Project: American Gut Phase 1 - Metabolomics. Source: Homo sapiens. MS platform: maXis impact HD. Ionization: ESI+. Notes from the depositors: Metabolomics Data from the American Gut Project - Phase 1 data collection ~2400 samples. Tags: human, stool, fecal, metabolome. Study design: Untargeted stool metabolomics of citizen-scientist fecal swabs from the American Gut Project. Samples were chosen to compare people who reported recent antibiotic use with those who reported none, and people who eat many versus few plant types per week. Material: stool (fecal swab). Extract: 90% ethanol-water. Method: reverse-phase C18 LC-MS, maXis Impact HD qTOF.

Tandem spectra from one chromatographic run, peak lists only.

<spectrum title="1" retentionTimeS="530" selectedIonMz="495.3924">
<masses>98.9834 116.9937 267.1386 267.1736 435.3592 436.3696 457.3442 493.2262</masses>
<heights>1000 53 27 236 187 44 66 37</heights>
</spectrum>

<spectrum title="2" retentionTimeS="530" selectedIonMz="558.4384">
<masses>81.0321 98.9850 99.0808 117.0906 124.0867 125.0892 126.0646 166.1273 175.1301 186.1240 215.1544 233.1747 291.2102 435.3680</masses>
<heights>46 107 57 312 1000 150 95 69 105 100 53 57 49 58</heights>
</spectrum>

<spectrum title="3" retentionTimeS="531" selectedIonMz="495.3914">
<masses>98.9836 116.9910 267.1722 268.1741 435.3598 436.3631 457.3451</masses>
<heights>1000 36 150 32 152 59 108</heights>
</spectrum>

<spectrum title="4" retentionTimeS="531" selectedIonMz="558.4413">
<masses>81.0266 98.9840 108.0850 117.0887 123.0915 124.0857 125.0860 126.0655 175.1315 186.1238 215.1456 273.1858 389.2654 556.3654</masses>
<heights>33 71 65 48 49 1000 53 75 130 141 82 35 35 65</heights>
</spectrum>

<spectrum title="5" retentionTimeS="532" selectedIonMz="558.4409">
<masses>98.9821 99.0788 108.0869 117.0898 124.0854 125.0842 126.0660 146.1177 166.1272 175.1327 215.1471 244.1649 435.3629 556.4043</masses>
<heights>32 42 39 197 1000 65 94 32 40 56 57 31 32 44</heights>
</spectrum>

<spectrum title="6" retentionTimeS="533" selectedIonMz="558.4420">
<masses>81.0313 98.9816 117.0902 123.0897 124.0869 125.0703 126.0674 126.0890 175.1363 186.1237 233.1722 244.1669 291.2117 435.3622</masses>
<heights>99 75 134 107 1000 99 86 59 65 35 46 45 52 39</heights>
</spectrum>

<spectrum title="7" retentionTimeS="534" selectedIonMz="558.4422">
<masses>81.0318 87.0433 98.9856 117.0889 123.0879 124.0855 125.0855 126.0669 186.1282 244.1618 267.1689 279.2340 302.9899 515.3175</masses>
<heights>34 41 55 102 117 1000 106 169 106 42 64 49 30 43</heights>
</spectrum>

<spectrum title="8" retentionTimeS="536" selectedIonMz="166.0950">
<masses>83.0626 84.0415 107.0501 124.0861 125.0622 148.0762 149.0810 166.0975</masses>
<heights>48 46 69 1000 40 60 54 789</heights>
</spectrum>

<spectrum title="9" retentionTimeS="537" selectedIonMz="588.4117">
<masses>81.0325 99.1126 113.1388 153.1226 175.1313 244.1635 273.1812 291.2167 558.0254 583.0880 585.4646 586.0460 586.3952 586.4629</masses>
<heights>510 448 354 375 417 365 438 552 781 458 1000 594 438 573</heights>
</spectrum>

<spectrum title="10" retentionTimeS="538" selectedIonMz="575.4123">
<masses>117.0896 138.0939 140.0856 175.1309 186.1242 206.1467 215.1477 233.1807 244.1631 572.6011 573.3424 573.3846 573.6085 575.4045</masses>
<heights>1000 151 157 816 187 142 442 211 202 160 190 217 190 481</heights>
</spectrum>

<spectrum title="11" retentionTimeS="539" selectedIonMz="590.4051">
<masses>81.0280 117.0918 154.1233 183.1136 186.1259 244.1670 300.1404 310.3145 457.3524 487.3212 566.3066 587.0002 587.4527 590.3998</masses>
<heights>98 91 96 54 99 109 57 83 57 62 57 68 60 1000</heights>
</spectrum>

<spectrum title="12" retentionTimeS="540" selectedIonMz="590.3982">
<masses>99.0796 157.1001 158.1175 175.1316 186.1264 215.1481 305.8743 310.3124 587.3748 587.4728 587.5551 588.3873 588.5573 590.3967</masses>
<heights>82 87 82 124 118 90 90 126 79 70 94 86 73 1000</heights>
</spectrum>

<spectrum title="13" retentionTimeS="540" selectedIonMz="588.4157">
<masses>81.0312 117.0917 161.1203 175.1329 185.1108 204.1549 262.2600 267.1801 296.2377 303.2331 397.2926 574.8458 585.4630 586.5348</masses>
<heights>586 931 655 1000 345 448 345 379 356 402 402 460 655 425</heights>
</spectrum>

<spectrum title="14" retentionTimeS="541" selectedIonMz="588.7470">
<masses>117.0884 175.1390 186.1206 233.1691 244.1634 247.8281 267.1759 310.3131 400.2834 438.2897 472.1486 586.0560 586.4156 586.4846</masses>
<heights>466 638 1000 288 779 417 307 301 307 331 613 288 282 294</heights>
</spectrum>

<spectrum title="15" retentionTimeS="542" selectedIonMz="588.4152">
<masses>81.0302 158.1102 186.1217 190.1089 215.1448 247.1593 286.8564 305.8849 313.1982 467.3038 503.3098 549.5428 567.5522 583.3936</masses>
<heights>803 1000 574 558 558 574 606 803 935 574 623 606 606 606</heights>
</spectrum>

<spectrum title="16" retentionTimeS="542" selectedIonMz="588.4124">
<masses>79.0540 81.0296 87.0407 117.0920 131.1076 137.1045 170.8731 215.1550 244.1613 281.6882 299.1168 302.2117 389.2650 405.3654</masses>
<heights>217 1000 420 935 290 290 420 225 413 283 246 326 239 232</heights>
</spectrum>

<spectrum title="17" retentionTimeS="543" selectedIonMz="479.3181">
<masses>98.9839 116.9922 267.1675 268.1764 431.3527 432.3632 435.3597 436.3670 479.3230</masses>
<heights>1000 47 162 81 54 24 167 49 165</heights>
</spectrum>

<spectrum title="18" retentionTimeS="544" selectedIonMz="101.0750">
<masses>100.0487 100.0763 101.0696</masses>
<heights>39 155 1000</heights>
</spectrum>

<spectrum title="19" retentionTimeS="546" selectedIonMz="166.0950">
<masses>83.0588 84.0431 122.0421 123.0790 124.0866 125.0781 126.0948 147.0965 148.0832 166.0963</masses>
<heights>70 27 31 38 711 77 44 38 34 1000</heights>
</spectrum>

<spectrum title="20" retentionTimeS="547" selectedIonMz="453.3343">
<masses>98.9836 100.9848 169.1676 185.1894 187.0348 267.1740 284.8291 343.2849 350.0080 393.8186 410.2096 450.3196 451.2196 453.3318</masses>
<heights>1000 83 66 57 457 132 132 109 75 78 86 106 66 968</heights>
</spectrum>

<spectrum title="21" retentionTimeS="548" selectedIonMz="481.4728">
<masses>98.9832 226.2176 267.1779 280.2808 282.2799 283.2838 299.3037 435.3594 437.3561 479.2294 479.2816 479.3260 479.5184 481.4737</masses>
<heights>1000 282 235 90 134 98 101 354 88 116 96 814 98 377</heights>
</spectrum>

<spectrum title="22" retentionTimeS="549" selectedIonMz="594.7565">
<masses>81.0286 87.0466 101.0942 117.0900 159.1238 175.1319 186.1246 233.1795 310.3119 311.3130 312.1866 327.3348 331.7519 591.3781</masses>
<heights>180 219 145 1000 115 180 453 349 598 124 104 109 107 112</heights>
</spectrum>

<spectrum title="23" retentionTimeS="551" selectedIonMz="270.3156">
<masses>85.1012 100.9840 130.0623 148.0840 228.0786 228.2322 231.1201 254.2130 270.3181</masses>
<heights>171 53 84 67 62 46 79 53 1000</heights>
</spectrum>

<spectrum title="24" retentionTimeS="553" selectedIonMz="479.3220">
<masses>98.9835 116.9924 151.0767 163.0948 167.0669 207.1058 267.1690 268.1788 323.1927 431.3516 432.3540 435.3553 436.3663 479.3258</masses>
<heights>1000 32 33 23 27 24 189 21 25 166 69 121 38 293</heights>
</spectrum>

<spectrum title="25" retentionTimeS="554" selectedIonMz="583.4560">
<masses>98.9844 117.0917 124.0893 125.1293 148.0891 175.1320 255.0221 281.2450 314.2876 535.2941 581.2564 581.4174 581.9133 583.4590</masses>
<heights>126 109 50 50 53 90 45 69 48 45 90 206 239 1000</heights>
</spectrum>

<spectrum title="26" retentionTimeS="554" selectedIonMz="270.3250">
<masses>85.1015 99.1180 138.0888 162.0889 172.9817 212.2342 230.1349 243.1241</masses>
<heights>795 1000 847 487 744 436 692 615</heights>
</spectrum>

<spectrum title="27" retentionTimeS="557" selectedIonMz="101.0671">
<masses>100.0740 100.9876 101.0706</masses>
<heights>342 50 1000</heights>
</spectrum>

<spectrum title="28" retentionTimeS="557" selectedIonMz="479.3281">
<masses>85.1017 98.9833 100.9866 116.9941 140.0781 212.0412 267.1695 421.2435 431.3479 432.3597 435.3651 436.3665 439.3773 479.3218</masses>
<heights>62 1000 32 93 33 35 131 38 67 108 107 48 33 762</heights>
</spectrum>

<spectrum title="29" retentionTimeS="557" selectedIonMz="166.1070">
<masses>83.0581 84.0429 85.0362 107.0093 121.0607 123.0915 124.0868 125.0679 125.0916 148.0802</masses>
<heights>88 73 41 37 51 35 1000 39 34 37</heights>
</spectrum>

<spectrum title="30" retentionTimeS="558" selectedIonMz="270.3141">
<masses>101.0720 189.1156 213.0605 213.1315 240.1306 255.1357 270.3126</masses>
<heights>64 46 32 36 50 34 1000</heights>
</spectrum>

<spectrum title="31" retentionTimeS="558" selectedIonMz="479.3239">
<masses>98.9842 116.9964 177.2304 267.1746 268.1771 311.1306 414.3503 431.3364 432.3564 433.3646 435.3571 436.3634 437.3605 479.3225</masses>
<heights>855 102 60 205 85 65 48 53 66 55 166 92 61 1000</heights>
</spectrum>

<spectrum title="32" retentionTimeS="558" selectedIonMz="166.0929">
<masses>79.0520 83.0594 84.0444 108.0508 124.0864 125.0706 125.0865 147.9257 148.0903 150.0647</masses>
<heights>29 25 29 23 1000 98 54 21 54 31</heights>
</spectrum>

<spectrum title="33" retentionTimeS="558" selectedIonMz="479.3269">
<masses>98.9587 98.9838 116.9950 124.9408 161.0715 168.0758 224.1598 267.1715 311.1358 319.2591 329.1525 435.3646 436.3676 479.3269</masses>
<heights>26 1000 101 58 25 49 27 75 65 28 25 80 74 604</heights>
</spectrum>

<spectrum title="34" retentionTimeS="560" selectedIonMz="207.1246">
<masses>123.0764 124.0684 124.0860 125.0899 148.0902 150.0621 165.1160 166.0970 166.1292 167.1015 178.1056 190.0951 207.1253</masses>
<heights>72 82 88 91 209 78 569 183 85 85 95 62 1000</heights>
</spectrum>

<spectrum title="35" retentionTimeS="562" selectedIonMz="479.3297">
<masses>98.9834 99.9871 111.1172 124.9381 168.1001 267.1697 300.1512 365.1664 377.2155 432.3620 435.3567 436.3645 437.3622 461.3937</masses>
<heights>1000 46 46 132 38 231 44 43 40 42 277 56 42 44</heights>
</spectrum>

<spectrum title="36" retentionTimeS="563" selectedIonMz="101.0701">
<masses>100.0751 101.0703</masses>
<heights>246 1000</heights>
</spectrum>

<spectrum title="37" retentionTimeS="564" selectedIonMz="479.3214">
<masses>85.1017 98.9837 116.9776 116.9933 124.9344 165.0590 196.1063 267.1722 268.1794 311.1373 435.3636 436.3666 477.2614 479.3257</masses>
<heights>35 1000 37 135 77 30 36 91 54 49 127 55 38 797</heights>
</spectrum>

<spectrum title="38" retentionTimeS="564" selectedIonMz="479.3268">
<masses>89.0612 98.9829 124.9350 267.1702 311.1349 390.0932 394.2042 416.4062 428.2444 431.3571 434.2028 435.3609 465.2523 479.3261</masses>
<heights>24 893 76 111 65 35 24 25 25 36 27 52 25 1000</heights>
</spectrum>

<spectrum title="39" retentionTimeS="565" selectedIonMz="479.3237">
<masses>98.9842 124.9375 239.1416 267.1685 308.2172 309.1555 311.1339 360.2306 401.2209 417.3146 431.3495 435.3576 436.3688 479.3260</masses>
<heights>824 81 27 145 31 24 68 32 26 31 32 121 89 1000</heights>
</spectrum>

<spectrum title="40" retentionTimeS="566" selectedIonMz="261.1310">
<masses>124.0847 181.9485 188.0663 190.0980 202.1295 216.1252 259.1107 261.1322</masses>
<heights>38 46 58 36 50 34 42 1000</heights>
</spectrum>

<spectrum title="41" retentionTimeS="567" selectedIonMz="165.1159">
<masses>84.0456 124.0389 124.0862 125.0678 148.0903</masses>
<heights>119 67 1000 113 72</heights>
</spectrum>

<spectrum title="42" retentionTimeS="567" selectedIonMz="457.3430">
<masses>88.8804 98.9842 102.9579 174.1095 195.0617 223.1209 284.8124 315.2149 416.2148 425.3155 438.3744 455.1571 455.1902 457.3369</masses>
<heights>51 56 59 35 43 36 38 32 42 27 51 32 42 1000</heights>
</spectrum>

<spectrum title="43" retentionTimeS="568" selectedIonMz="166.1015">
<masses>83.0606 84.0433 122.0825 124.0865 125.0692 125.0837 126.0820 148.0887 149.0724 149.0936 166.0983</masses>
<heights>59 33 34 954 53 67 29 57 26 41 1000</heights>
</spectrum>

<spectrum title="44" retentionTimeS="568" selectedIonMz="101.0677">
<masses>100.0734 101.0702</masses>
<heights>114 1000</heights>
</spectrum>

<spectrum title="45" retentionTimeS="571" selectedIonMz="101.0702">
<masses>100.0770 101.0697</masses>
<heights>77 1000</heights>
</spectrum>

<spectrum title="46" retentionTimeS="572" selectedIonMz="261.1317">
<masses>90.9766 136.0385 175.0609 177.1166 178.0970 217.1056 230.7957 261.1312</masses>
<heights>58 74 61 109 84 79 46 1000</heights>
</spectrum>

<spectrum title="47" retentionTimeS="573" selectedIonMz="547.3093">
<masses>101.0724 110.1063 111.0673 188.1077 287.1759 298.3404 319.2979 378.9790 479.3225 480.3261 545.3339 545.4044 545.5881 547.3041</masses>
<heights>84 99 114 84 87 111 96 93 1000 326 171 156 299 299</heights>
</spectrum>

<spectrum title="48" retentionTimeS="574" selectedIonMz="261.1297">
<masses>111.0890 175.0659 184.8906 214.0870 259.2629 259.2941 261.1285</masses>
<heights>85 56 47 73 94 66 1000</heights>
</spectrum>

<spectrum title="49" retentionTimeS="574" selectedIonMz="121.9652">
<masses>106.0658 121.9642</masses>
<heights>140 1000</heights>
</spectrum>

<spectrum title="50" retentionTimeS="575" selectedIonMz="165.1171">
<masses>82.0657 83.0593 95.0893 124.0864 125.0703 147.0921 148.0827 149.0686</masses>
<heights>49 125 35 1000 66 51 94 51</heights>
</spectrum>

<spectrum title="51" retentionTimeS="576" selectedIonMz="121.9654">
<masses>106.0595 121.9668</masses>
<heights>182 1000</heights>
</spectrum>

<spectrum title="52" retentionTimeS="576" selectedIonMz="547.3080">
<masses>150.0175 212.0898 315.2367 319.1372 344.1864 375.1687 479.3223 480.3255 499.3629 544.5656 545.3853 545.4498 545.5757 547.3131</masses>
<heights>53 65 72 91 60 79 1000 241 109 74 128 81 329 190</heights>
</spectrum>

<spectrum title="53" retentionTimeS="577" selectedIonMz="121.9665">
<masses>95.0576 105.0668 121.9652</masses>
<heights>355 403 1000</heights>
</spectrum>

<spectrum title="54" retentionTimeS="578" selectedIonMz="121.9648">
<masses>121.9655 122.0718 122.0945</masses>
<heights>1000 500 227</heights>
</spectrum>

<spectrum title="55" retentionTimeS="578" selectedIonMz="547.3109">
<masses>117.0914 152.0044 258.0977 298.3485 479.3247 479.7325 480.3258 482.3285 504.1408 544.3097 544.5781 545.3668 545.5671 547.3101</masses>
<heights>70 79 64 79 1000 79 153 70 64 77 110 95 114 244</heights>
</spectrum>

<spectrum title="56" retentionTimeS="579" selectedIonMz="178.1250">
<masses>91.0532 119.0499 135.0319 137.1088 178.1239</masses>
<heights>56 281 32 46 1000</heights>
</spectrum>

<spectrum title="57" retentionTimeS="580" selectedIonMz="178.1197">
<masses>91.0522 98.0587 119.0487 137.0421 137.0695 137.0960 162.0730 162.0992 178.1220</masses>
<heights>46 48 103 50 46 48 48 60 1000</heights>
</spectrum>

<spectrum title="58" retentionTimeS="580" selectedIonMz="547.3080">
<masses>110.0542 110.0645 111.0645 124.9341 422.2903 479.3195 480.3290 498.8130 520.3432 544.4308 544.5489 545.3681 545.4208 545.5746</masses>
<heights>58 65 58 125 60 1000 276 93 88 65 74 65 63 220</heights>
</spectrum>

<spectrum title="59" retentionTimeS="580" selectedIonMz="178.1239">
<masses>81.0529 119.0493 122.0854 136.0887 137.0758 150.0511 162.0747 163.0470 178.1239</masses>
<heights>78 251 43 67 72 54 63 67 1000</heights>
</spectrum>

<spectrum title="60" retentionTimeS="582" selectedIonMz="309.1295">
<masses>143.0764 197.0786 214.1071 250.0867 266.1533 268.2762 307.1246 307.1625 309.1274</masses>
<heights>78 75 71 78 54 68 85 139 1000</heights>
</spectrum>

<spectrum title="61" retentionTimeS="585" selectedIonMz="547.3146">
<masses>89.0612 98.9836 149.0201 181.1580 264.1470 298.3456 311.1390 479.3222 480.3269 544.3978 545.3664 545.4310 545.5798 547.3110</masses>
<heights>43 53 43 48 45 84 101 1000 237 101 157 56 217 96</heights>
</spectrum>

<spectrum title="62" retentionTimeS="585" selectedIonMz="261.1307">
<masses>80.9465 88.0755 91.9774 175.0603 176.0625 261.1307</masses>
<heights>56 77 47 51 47 1000</heights>
</spectrum>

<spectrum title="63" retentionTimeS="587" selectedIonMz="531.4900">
<masses>98.0654 101.0732 190.9702 278.2562 278.9052 281.0672 293.9018 297.0887 325.8159 472.0028 479.3409 494.2545 529.3558 531.4860</masses>
<heights>27 30 27 28 26 34 25 34 27 35 27 38 34 1000</heights>
</spectrum>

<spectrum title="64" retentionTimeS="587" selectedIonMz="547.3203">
<masses>181.9309 194.9080 199.0332 253.0865 376.1531 378.3464 479.3239 480.3312 497.3685 503.3143 544.3944 545.3567 545.5739 547.3262</masses>
<heights>50 52 55 50 57 50 1000 245 57 55 69 93 207 133</heights>
</spectrum>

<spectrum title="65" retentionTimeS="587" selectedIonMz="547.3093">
<masses>124.9363 141.0686 152.0103 190.9063 294.8746 436.2133 479.3207 480.3269 504.9842 544.8783 545.3676 545.5389 545.5766 547.3087</masses>
<heights>42 66 82 40 48 43 1000 378 43 48 266 103 269 173</heights>
</spectrum>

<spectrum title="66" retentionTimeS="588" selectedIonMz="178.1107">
<masses>118.0872 119.0469 138.1027 161.0635</masses>
<heights>127 1000 158 109</heights>
</spectrum>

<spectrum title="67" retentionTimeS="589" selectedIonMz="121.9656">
<masses>105.0706 108.9474 121.9661</masses>
<heights>54 153 1000</heights>
</spectrum>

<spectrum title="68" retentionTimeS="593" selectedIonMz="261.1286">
<masses>191.1335 191.9006 202.0987 203.1608 218.0863 235.0767 261.1295</masses>
<heights>40 31 30 29 25 23 1000</heights>
</spectrum>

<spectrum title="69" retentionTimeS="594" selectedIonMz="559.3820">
<masses>80.9473 98.9841 124.0915 126.0650 170.0200 386.9813 390.9454 395.1436 479.3238 515.3181 516.3118 556.3671 557.3220 559.3823</masses>
<heights>198 97 130 97 108 97 97 97 133 112 198 166 104 1000</heights>
</spectrum>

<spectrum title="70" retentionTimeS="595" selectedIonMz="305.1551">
<masses>80.9438 91.0535 168.0333 170.0159 178.0995 190.0153 212.2353 248.0541 249.1082 258.0146 266.1902 303.1000 305.1585</masses>
<heights>36 124 80 43 29 53 89 37 46 39 46 63 1000</heights>
</spectrum>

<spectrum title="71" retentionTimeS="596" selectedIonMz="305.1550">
<masses>92.0589 104.9895 106.0861 113.0591 163.0530 168.0431 170.0388 190.0202 191.0249 195.1091 212.2386 253.1420 303.2909 305.1556</masses>
<heights>141 65 60 68 76 104 73 81 86 76 159 63 78 1000</heights>
</spectrum>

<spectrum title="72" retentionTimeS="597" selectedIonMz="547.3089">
<masses>124.9277 311.0107 312.0302 330.1488 381.2403 477.4485 478.8475 479.3235 480.3284 509.0074 545.3678 545.3995 545.5836 547.3132</masses>
<heights>46 43 40 42 43 50 53 1000 265 43 125 110 81 167</heights>
</spectrum>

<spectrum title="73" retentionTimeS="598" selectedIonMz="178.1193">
<masses>82.0543 118.9204 119.0460 148.0882 149.1142 163.1140 178.1227</masses>
<heights>86 62 77 55 92 77 1000</heights>
</spectrum>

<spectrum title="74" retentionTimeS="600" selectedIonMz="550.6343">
<masses>176.0681 200.9566 298.9871 333.3311 339.0779 387.7334 431.3109 447.9234 479.3239 480.3364 547.2943 547.3651 548.5284 550.6293</masses>
<heights>76 63 52 57 53 57 59 72 860 180 66 63 61 1000</heights>
</spectrum>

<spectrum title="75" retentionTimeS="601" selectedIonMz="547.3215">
<masses>80.9491 255.1148 298.3439 311.1400 314.0721 398.1272 479.3247 480.3335 531.4885 543.4081 544.5170 545.3638 545.5866 547.3151</masses>
<heights>45 48 145 56 63 48 1000 213 55 55 72 134 143 132</heights>
</spectrum>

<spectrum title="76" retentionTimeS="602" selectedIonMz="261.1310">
<masses>90.9729 125.8304 156.1287 259.1575 261.1320</masses>
<heights>126 44 56 42 1000</heights>
</spectrum>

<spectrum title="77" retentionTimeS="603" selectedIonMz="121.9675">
<masses>98.9483 121.9653</masses>
<heights>66 1000</heights>
</spectrum>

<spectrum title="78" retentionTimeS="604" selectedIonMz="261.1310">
<masses>90.9758 124.0876 175.0621 178.0819 181.0023 191.8642 232.0957 234.0559 243.0826 261.1278</masses>
<heights>296 72 45 63 68 79 38 86 38 1000</heights>
</spectrum>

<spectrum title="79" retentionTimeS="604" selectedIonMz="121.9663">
<masses>121.9646 122.0675 122.0940</masses>
<heights>1000 88 196</heights>
</spectrum>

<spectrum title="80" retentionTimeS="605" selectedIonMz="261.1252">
<masses>87.9725 90.9626 90.9753 116.9909 134.0366 189.0933 192.0194 193.0406 217.1626 220.1215 220.1583</masses>
<heights>392 627 804 510 569 1000 314 314 647 490 726</heights>
</spectrum>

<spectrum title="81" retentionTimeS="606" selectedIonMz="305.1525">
<masses>87.9776 113.0578 115.0628 155.9612 190.0129 208.0330 212.2334 214.9979 218.0839 226.1112 303.1418</masses>
<heights>375 536 661 304 1000 447 393 536 482 429 679</heights>
</spectrum>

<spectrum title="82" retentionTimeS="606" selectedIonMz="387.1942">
<masses>89.0560 133.0840 162.8682 184.8944 221.0412 222.9810 277.1748 341.1961 371.2202 384.7079 385.2606 385.2891 385.3570 387.1971</masses>
<heights>91 61 86 45 66 71 43 164 58 96 146 179 68 1000</heights>
</spectrum>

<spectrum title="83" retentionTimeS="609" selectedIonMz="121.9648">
<masses>81.0414 82.0686 121.9655</masses>
<heights>38 58 1000</heights>
</spectrum>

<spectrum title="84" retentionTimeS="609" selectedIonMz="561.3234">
<masses>123.0413 124.0877 126.0662 158.9620 226.9492 227.2018 372.9591 515.3327 558.4970 559.3129 559.3849 559.5148 559.5736 561.3244</masses>
<heights>52 110 54 52 90 65 67 56 58 63 763 579 61 1000</heights>
</spectrum>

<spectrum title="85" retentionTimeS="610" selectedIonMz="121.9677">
<masses>98.9505 121.9656</masses>
<heights>24 1000</heights>
</spectrum>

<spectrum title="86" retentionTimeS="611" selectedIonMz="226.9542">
<masses>90.9759 127.1219 156.9892 158.9409 158.9621 184.0173 184.2018 202.9975 204.0153 222.1981 225.1282</masses>
<heights>1000 46 54 52 171 40 121 54 42 52 48</heights>
</spectrum>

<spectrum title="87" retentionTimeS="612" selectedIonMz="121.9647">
<masses>103.9518 121.9655</masses>
<heights>16 1000</heights>
</spectrum>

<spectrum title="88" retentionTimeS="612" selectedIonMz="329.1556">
<masses>90.9756 91.9809 101.0676 108.9874 158.9292 197.8397 207.1236 219.0321 240.2765 283.1820 286.9818 327.1726 327.2111 329.1578</masses>
<heights>315 114 93 90 107 114 270 93 100 104 86 114 145 1000</heights>
</spectrum>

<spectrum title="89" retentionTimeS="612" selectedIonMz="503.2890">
<masses>117.0921 162.0157 170.0296 298.9803 334.1076 379.4612 389.9079 415.2079 437.1983 437.2253 457.2765 466.4011 501.3384 501.3746</masses>
<heights>214 265 214 248 316 248 231 299 231 222 478 325 478 1000</heights>
</spectrum>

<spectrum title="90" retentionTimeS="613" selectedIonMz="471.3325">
<masses>81.0673 87.0439 105.0031 121.0993 150.1371 162.9989 257.9706 282.2814 298.0293 348.2125 468.2629 468.4183 469.4491 471.3322</masses>
<heights>47 53 47 54 51 56 47 49 80 49 62 70 60 1000</heights>
</spectrum>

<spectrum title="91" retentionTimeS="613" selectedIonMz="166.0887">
<masses>81.0681 83.0584 84.0439 84.0619 107.0584 109.0767 124.0872 125.0701 148.0839 149.0774 150.1025</masses>
<heights>69 104 141 42 120 49 1000 162 67 49 44</heights>
</spectrum>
